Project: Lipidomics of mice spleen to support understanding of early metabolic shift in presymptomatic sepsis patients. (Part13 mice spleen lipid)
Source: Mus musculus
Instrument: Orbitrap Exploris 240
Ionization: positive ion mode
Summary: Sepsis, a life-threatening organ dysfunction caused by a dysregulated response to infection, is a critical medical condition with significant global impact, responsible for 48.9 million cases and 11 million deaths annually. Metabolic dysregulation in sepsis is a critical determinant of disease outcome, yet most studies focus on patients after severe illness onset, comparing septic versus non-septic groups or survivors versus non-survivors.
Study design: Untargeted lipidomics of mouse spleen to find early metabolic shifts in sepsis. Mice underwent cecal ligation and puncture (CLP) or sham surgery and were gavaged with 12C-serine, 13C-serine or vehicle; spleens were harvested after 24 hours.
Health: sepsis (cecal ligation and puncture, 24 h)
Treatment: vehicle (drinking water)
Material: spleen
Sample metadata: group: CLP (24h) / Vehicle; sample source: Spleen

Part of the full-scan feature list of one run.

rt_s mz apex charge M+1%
832 1272.246 4.3e5 - -
832 922.771 3.0e5 - -
833 1054.223 2.4e6 1 85
833 722.528 1.9e6 1 53
833 1068.240 1.6e6 1 100
833 1052.210 7.3e5 1 101
833 1072.236 6.6e5 1 46
833 1323.328 6.5e5 1 128
833 1209.275 6.3e5 - -
833 822.623 6.1e5 - -
833 850.636 5.5e5 - -
833 686.440 4.8e5 - -
833 950.802 3.9e5 - -
833 283.175 3.4e5 - -
833 698.255 3.5e6 1 70
833 1115.362 6.7e5 - -
833 1326.317 6.1e5 - -
833 628.377 2.8e5 - -
834 684.570 2.5e6 1 44
834 705.689 1.6e6 - -
834 1287.272 1.0e6 1 88
835 620.598 2.2e6 1 43
835 1252.286 1.0e6 - -
835 750.558 8.5e5 - -
835 643.584 6.9e5 - -
835 827.700 6.8e5 - -
835 1116.336 2.6e6 - -
835 1079.290 2.5e6 1 62
835 1086.323 1.5e6 - -
835 371.101 1.2e6 - -
835 1119.326 1.0e6 - -
835 1341.335 8.9e5 - -
836 203.086 3.2e6 - -
836 299.062 2.8e6 - -
836 1185.304 2.4e6 - -
836 285.010 2.0e6 - -
836 1366.258 1.7e6 1 102
836 305.091 1.3e6 - -
836 305.581 1.1e6 - -
836 739.553 1.0e6 - -
